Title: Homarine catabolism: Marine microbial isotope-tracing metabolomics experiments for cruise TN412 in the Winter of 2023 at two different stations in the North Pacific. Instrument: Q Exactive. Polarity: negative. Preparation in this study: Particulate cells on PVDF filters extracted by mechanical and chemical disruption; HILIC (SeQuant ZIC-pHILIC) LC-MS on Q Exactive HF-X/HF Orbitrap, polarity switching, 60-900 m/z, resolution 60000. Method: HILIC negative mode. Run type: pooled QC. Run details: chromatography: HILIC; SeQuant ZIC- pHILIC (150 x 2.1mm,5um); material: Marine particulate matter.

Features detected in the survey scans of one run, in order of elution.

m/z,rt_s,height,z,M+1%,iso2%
93.017,972,2.1e4,-,-,-
61.002,973,1.6e5,-,-,-
85.028,973,7.9e4,-,-,-
184.938,973,3.9e4,-,-,-
300.866,974,4.2e4,-,-,-
109.941,975,3.5e4,-,-,-
114.935,976,3.2e4,-,-,-
134.985,976,3.1e4,-,-,-
87.019,976,2.6e4,-,-,-
109.040,977,1.6e5,-,-,-
120.056,977,3.5e4,-,-,-
99.044,977,3.1e4,-,-,-
386.034,978,5.9e4,-,-,-
258.882,978,5.5e4,-,-,-
312.894,978,4.2e4,-,-,-
157.086,978,2.6e4,-,-,-
192.910,979,1.0e5,-,-,-
238.870,979,8.7e4,-,-,-
148.112,979,5.1e4,-,-,-
284.268,979,3.6e4,-,-,-
242.873,980,4.1e4,-,-,-
112.998,980,3.0e4,-,-,-
137.940,981,1.6e5,-,-,-
61.017,981,8.5e4,-,-,-
61.027,981,7.8e4,-,-,-
236.870,981,4.4e4,-,-,-
141.001,982,1.1e5,-,-,-
237.871,982,7.6e4,-,-,-
160.892,982,4.4e4,-,-,-
161.893,982,3.2e4,-,-,-
214.080,983,1.7e5,-,-,-
240.871,983,9.7e4,-,-,-
162.893,983,5.1e4,-,-,-
159.893,983,4.1e4,-,-,-
234.872,984,7.0e4,-,-,-
61.004,984,6.1e4,-,-,-
239.871,985,4.1e4,-,-,-
156.894,985,3.3e4,-,-,-
154.971,986,2.7e4,-,-,-
95.951,987,4.2e4,-,-,-
228.070,987,3.7e4,-,-,-
283.629,988,3.9e4,-,-,-
87.019,988,3.7e4,-,-,-
226.910,988,3.2e4,-,-,-
123.901,989,3.5e4,-,-,-
82.960,989,2.6e4,-,-,-
124.052,990,2.6e4,-,-,-
97.958,991,2.5e4,-,-,-
74.024,992,4.1e4,-,-,-
352.887,992,3.6e4,-,-,-
234.917,993,3.8e4,-,-,-
132.056,994,6.9e4,-,-,-
356.858,994,4.1e4,-,-,-
165.040,994,2.6e4,-,-,-
93.033,995,1.8e5,-,-,-
200.957,995,4.9e4,-,-,-
102.055,995,4.5e4,-,-,-
184.937,997,5.9e4,-,-,-
134.894,997,4.2e4,-,-,-
151.039,997,3.7e4,-,-,-
99.925,998,3.8e4,-,-,-
87.019,998,3.4e4,-,-,-
95.979,999,5.9e4,-,-,-
78.918,999,3.7e4,-,-,-
82.029,999,3.3e4,-,-,-
366.838,999,2.6e4,-,-,-
124.053,999,2.5e4,-,-,-
61.115,1000,2.0e5,-,-,-
96.976,1001,3.7e4,-,-,-
93.017,1002,3.0e4,-,-,-
254.857,1002,3.0e4,-,-,-
328.879,1003,3.3e4,-,-,-
61.027,1004,8.0e4,-,-,-
214.081,1007,1.3e5,-,-,-
109.040,1007,1.3e5,-,-,-
92.024,1007,5.0e4,-,-,-
157.086,1010,3.6e4,-,-,-
120.937,1010,2.7e4,-,-,-
134.894,1011,4.5e4,-,-,-
131.082,1011,2.5e4,-,-,-
212.877,1012,4.0e4,-,-,-
284.268,1012,3.5e4,-,-,-
148.051,1012,2.8e4,-,-,-
324.854,1012,2.5e4,-,-,-
157.011,1013,5.1e4,-,-,-
228.070,1013,4.0e4,-,-,-
151.039,1013,3.4e4,-,-,-
158.016,1013,2.5e4,-,-,-
115.003,1014,3.4e4,-,-,-
72.008,1014,2.8e4,-,-,-
143.071,1017,3.2e4,-,-,-
98.966,1018,4.9e4,-,-,-
352.886,1018,2.5e4,-,-,-
61.027,1019,6.5e4,-,-,-
300.866,1019,3.6e4,-,-,-
116.079,1020,2.0e4,-,-,-
214.081,1021,1.4e5,-,-,-
93.008,1021,2.4e4,-,-,-
74.993,1022,6.9e4,-,-,-
71.013,1022,4.3e4,-,-,-
235.121,1022,2.3e4,-,-,-
283.629,1023,3.9e4,-,-,-
204.913,1023,2.3e4,-,-,-
99.925,1024,4.1e4,-,-,-
136.940,1024,3.2e4,-,-,-
135.035,1024,2.3e4,-,-,-
165.019,1025,3.0e4,-,-,-
194.964,1026,2.6e4,-,-,-
82.960,1026,2.5e4,-,-,-
114.933,1029,4.6e4,-,-,-
194.906,1030,5.0e4,-,-,-
157.011,1031,4.3e4,-,-,-
216.909,1032,1.1e5,-,-,-
100.985,1032,1.7e5,-,-,-
61.017,1032,1.0e5,-,-,-
146.024,1032,4.7e4,-,-,-
114.019,1032,4.2e4,-,-,-
212.877,1032,4.1e4,-,-,-
113.023,1032,2.7e4,-,-,-
61.115,1033,2.0e5,-,-,-
212.017,1033,5.1e4,-,-,-
226.909,1033,3.1e4,-,-,-
330.871,1033,2.5e4,-,-,-
130.040,1034,5.3e4,-,-,-
110.939,1034,3.4e4,-,-,-
165.040,1035,2.9e4,-,-,-
68.013,1036,1.8e5,-,-,-
92.024,1036,1.6e5,-,-,-
132.056,1036,1.5e5,-,-,-
65.013,1036,1.4e5,-,-,-
136.051,1036,1.3e5,-,-,-
148.051,1036,1.3e5,-,-,-
145.051,1036,1.2e5,-,-,-
82.029,1036,1.0e5,-,-,-
81.045,1036,9.6e4,-,-,-
122.035,1036,9.5e4,-,-,-
123.055,1036,9.3e4,-,-,-
163.062,1036,8.5e4,-,-,-
150.066,1036,7.1e4,-,-,-
105.045,1036,6.8e4,-,-,-
157.051,1036,6.7e4,-,-,-
86.024,1036,6.6e4,-,-,-
110.035,1036,6.2e4,-,-,-
95.024,1036,5.8e4,-,-,-
107.024,1036,5.2e4,-,-,-
133.051,1036,4.4e4,-,-,-
283.629,1036,3.9e4,-,-,-
74.024,1037,5.3e4,-,-,-
151.039,1037,3.0e4,-,-,-
115.003,1037,2.9e4,-,-,-
117.928,1038,7.3e4,-,-,-
354.879,1038,2.6e4,-,-,-
214.081,1039,1.5e5,-,-,-
141.001,1039,1.0e5,-,-,-
328.925,1039,6.6e4,-,-,-
72.008,1039,4.6e4,-,-,-
314.886,1039,3.8e4,-,-,-
94.029,1039,3.0e4,-,-,-
91.029,1040,1.8e5,-,-,-
121.051,1040,4.8e4,-,-,-
80.916,1041,1.3e5,-,-,-
260.873,1041,1.3e5,-,-,-
78.918,1041,1.3e5,-,-,-
80.011,1041,1.1e5,-,-,-
61.027,1041,8.5e4,-,-,-
264.899,1041,8.3e4,-,-,-
258.882,1042,3.5e4,-,-,-
276.901,1042,3.0e4,-,-,-
206.163,1042,2.6e4,-,-,-
136.941,1042,2.6e4,-,-,-
169.098,1043,5.6e4,-,-,-
212.131,1045,4.1e4,-,-,-
115.003,1045,3.0e4,-,-,-
98.966,1046,5.1e4,-,-,-
123.901,1046,3.8e4,-,-,-
146.965,1047,3.6e4,-,-,-
334.896,1049,5.2e4,-,-,-
339.904,1050,2.9e4,-,-,-
165.019,1050,2.0e5,-,-,-
121.028,1050,1.6e5,-,-,-
96.976,1050,3.3e4,-,-,-
61.027,1052,6.7e4,-,-,-
124.054,1052,2.6e4,-,-,-
109.941,1052,2.3e4,-,-,-
188.939,1055,1.7e5,-,-,-
166.957,1055,1.4e5,-,-,-
205.159,1055,1.2e5,-,-,-
294.904,1055,1.2e5,-,-,-
144.975,1055,6.6e4,-,-,-
283.629,1055,3.9e4,-,-,-
354.878,1056,3.7e4,-,-,-
328.879,1058,4.9e4,-,-,-
72.008,1059,2.8e4,-,-,-
68.013,1060,4.9e4,-,-,-
314.886,1060,3.2e4,-,-,-
145.051,1060,3.1e4,-,-,-
376.861,1060,2.8e4,-,-,-
211.277,1061,3.8e4,-,-,-
61.010,1061,3.8e4,-,-,-
194.905,1062,6.6e4,-,-,-
114.933,1063,6.5e4,-,-,-
118.926,1063,5.0e4,-,-,-
226.911,1063,3.6e4,-,-,-
78.918,1063,3.3e4,-,-,-
232.950,1063,3.3e4,-,-,-
172.007,1063,2.2e4,-,-,-
117.928,1064,1.6e5,-,-,-
99.925,1064,5.8e4,-,-,-
157.011,1064,4.6e4,-,-,-
196.931,1064,3.7e4,-,-,-
87.019,1064,2.3e4,-,-,-
134.894,1065,6.8e4,-,-,-
228.070,1066,3.8e4,-,-,-
61.002,1067,1.7e5,-,-,-
190.943,1067,3.4e4,-,-,-
143.070,1068,4.3e4,-,-,-
276.901,1068,4.1e4,-,-,-
61.006,1069,3.3e4,-,-,-
68.013,1070,5.3e4,-,-,-
92.024,1070,3.8e4,-,-,-
204.913,1070,3.0e4,-,-,-
113.023,1070,2.3e4,-,-,-
109.040,1071,1.3e5,-,-,-
107.035,1071,1.3e5,-,-,-
132.056,1071,8.9e4,-,-,-
105.045,1071,4.3e4,-,-,-
163.062,1071,3.4e4,-,-,-
180.958,1072,5.1e4,-,-,-
121.051,1072,3.5e4,-,-,-
140.965,1073,4.2e4,-,-,-
71.013,1073,4.0e4,-,-,-
141.001,1074,1.0e5,-,-,-
90.009,1074,4.6e4,-,-,-
146.965,1075,2.5e4,-,-,-
283.629,1076,3.8e4,-,-,-
74.024,1076,3.5e4,-,-,-
151.039,1077,4.3e4,-,-,-
186.933,1078,2.8e4,-,-,-
78.918,1080,4.6e4,-,-,-
222.915,1083,1.1e5,-,-,-
61.115,1085,1.9e5,-,-,-
284.268,1085,3.0e4,-,-,-
328.879,1086,4.9e4,-,-,-
262.908,1087,6.1e4,-,-,-
186.933,1091,2.6e4,-,-,-
227.058,1093,3.2e4,-,-,-
93.008,1095,2.5e4,-,-,-
61.002,1097,1.9e5,-,-,-
96.976,1099,3.3e4,-,-,-
123.901,1099,3.0e4,-,-,-
133.032,1099,2.6e4,-,-,-
68.013,1100,6.7e4,-,-,-
92.024,1100,4.7e4,-,-,-
232.949,1100,3.9e4,-,-,-
136.051,1100,3.6e4,-,-,-
209.009,1100,3.4e4,-,-,-
165.040,1100,2.5e4,-,-,-
71.013,1100,4.7e4,-,-,-
127.039,1100,2.9e4,-,-,-
61.017,1101,7.9e4,-,-,-
110.939,1101,4.2e4,-,-,-
103.998,1101,3.9e4,-,-,-
190.943,1101,3.7e4,-,-,-
214.081,1102,1.5e5,-,-,-
284.268,1102,4.1e4,-,-,-
165.019,1102,3.9e4,-,-,-
91.039,1102,2.6e4,-,-,-
199.170,1103,4.4e4,-,-,-
72.008,1103,3.1e4,-,-,-
294.912,1104,3.4e4,-,-,-
376.860,1104,2.5e4,-,-,-
234.945,1105,5.0e4,-,-,-
235.121,1105,2.9e4,-,-,-
211.277,1106,3.6e4,-,-,-
300.917,1106,2.6e4,-,-,-
61.115,1107,1.7e5,-,-,-
354.878,1107,4.5e4,-,-,-
61.027,1108,7.4e4,-,-,-
74.024,1108,4.4e4,-,-,-
109.941,1110,7.0e4,-,-,-
92.024,1110,6.2e4,-,-,-
68.013,1110,5.8e4,-,-,-
228.070,1110,3.0e4,-,-,-
107.035,1111,1.2e5,-,-,-
109.040,1111,1.2e5,-,-,-
314.886,1111,5.7e4,-,-,-
224.930,1111,3.4e4,-,-,-
254.919,1113,1.0e5,-,-,-
212.132,1113,5.1e4,-,-,-
124.060,1113,2.4e4,-,-,-
210.059,1115,1.1e5,-,-,-
71.013,1115,3.8e4,-,-,-
152.917,1115,3.2e4,-,-,-
110.035,1115,2.9e4,-,-,-
61.002,1116,1.4e5,-,-,-
141.001,1116,1.0e5,-,-,-
61.027,1116,7.1e4,-,-,-
136.948,1116,5.2e4,-,-,-
234.957,1116,3.2e4,-,-,-
276.901,1117,4.2e4,-,-,-
96.976,1119,2.4e4,-,-,-
184.937,1120,1.2e5,-,-,-
232.950,1120,5.2e4,-,-,-
95.979,1121,4.7e4,-,-,-
144.975,1121,3.1e4,-,-,-
214.081,1124,1.5e5,-,-,-
234.945,1124,5.4e4,-,-,-
87.019,1124,4.6e4,-,-,-
328.879,1124,4.2e4,-,-,-
120.056,1124,3.6e4,-,-,-
90.009,1125,3.4e4,-,-,-
95.024,1125,3.3e4,-,-,-
72.008,1126,3.3e4,-,-,-
190.943,1127,5.6e4,-,-,-
71.013,1127,4.7e4,-,-,-
80.916,1127,3.3e4,-,-,-
93.008,1127,2.9e4,-,-,-
152.983,1127,2.8e4,-,-,-
283.629,1129,3.8e4,-,-,-
228.070,1129,2.9e4,-,-,-
157.011,1130,4.7e4,-,-,-
103.998,1130,2.2e4,-,-,-
61.017,1131,7.8e4,-,-,-
139.937,1131,4.5e4,-,-,-
294.904,1132,4.4e4,-,-,-
151.039,1132,4.3e4,-,-,-
212.877,1132,3.9e4,-,-,-
152.917,1132,2.6e4,-,-,-
61.115,1132,1.9e5,-,-,-
250.948,1133,1.1e5,-,-,-
74.024,1133,4.4e4,-,-,-
266.929,1134,6.4e4,-,-,-
254.932,1134,4.5e4,-,-,-
186.933,1136,6.4e4,-,-,-
314.886,1136,2.7e4,-,-,-
154.971,1137,1.3e5,-,-,-
226.910,1138,4.2e4,-,-,-
95.024,1138,4.0e4,-,-,-
82.040,1138,2.8e4,-,-,-
109.040,1139,1.5e5,-,-,-
81.045,1139,5.1e4,-,-,-
169.098,1140,4.5e4,-,-,-
145.051,1141,4.4e4,-,-,-
276.901,1141,2.6e4,-,-,-
61.027,1143,6.8e4,-,-,-
92.024,1143,5.8e4,-,-,-
160.964,1143,4.7e4,-,-,-
78.918,1143,3.4e4,-,-,-
214.080,1144,1.6e5,-,-,-
99.925,1144,2.9e4,-,-,-
61.003,1145,1.2e5,-,-,-
316.831,1146,6.2e4,-,-,-
114.933,1146,4.2e4,-,-,-
337.906,1146,2.9e4,-,-,-
71.013,1147,4.4e4,-,-,-
279.847,1147,2.7e4,-,-,-
124.064,1147,2.4e4,-,-,-
271.865,1148,7.3e4,-,-,-
268.856,1148,7.1e4,-,-,-
257.865,1148,5.4e4,-,-,-
61.008,1148,4.3e4,-,-,-
382.800,1148,3.9e4,-,-,-
199.170,1148,3.3e4,-,-,-
78.958,1149,1.9e5,-,-,-
358.838,1149,1.8e5,-,-,-
250.871,1149,1.1e5,-,-,-
322.848,1149,8.0e4,-,-,-
240.896,1149,6.9e4,-,-,-
546.713,1149,5.9e4,-,-,-
294.850,1149,5.8e4,-,-,-
105.045,1149,5.5e4,-,-,-
148.051,1149,5.4e4,-,-,-
82.029,1149,5.2e4,-,-,-
136.051,1149,4.0e4,-,-,-
422.795,1149,3.8e4,-,-,-
320.853,1149,1.9e5,-,-,-
261.862,1149,1.6e5,-,-,-
360.846,1149,1.0e5,-,-,-
478.791,1149,8.1e4,-,-,-
403.793,1149,7.8e4,-,-,-
522.755,1149,5.8e4,-,-,-
276.839,1149,5.7e4,-,-,-
146.920,1149,5.4e4,-,-,-
380.821,1149,4.1e4,-,-,-
400.785,1149,3.7e4,-,-,-
122.035,1149,3.6e4,-,-,-
136.948,1149,3.6e4,-,-,-
98.966,1149,3.2e4,-,-,-
500.773,1150,9.8e4,-,-,-
61.017,1150,8.4e4,-,-,-
524.731,1150,7.9e4,-,-,-
388.820,1150,5.1e4,-,-,-
109.040,1151,1.5e5,-,-,-
61.027,1151,8.2e4,-,-,-
414.785,1151,4.3e4,-,-,-
107.024,1151,3.5e4,-,-,-
121.051,1152,3.2e4,-,-,-
123.055,1152,2.8e4,-,-,-
132.056,1153,1.1e5,-,-,-
120.056,1153,4.9e4,-,-,-
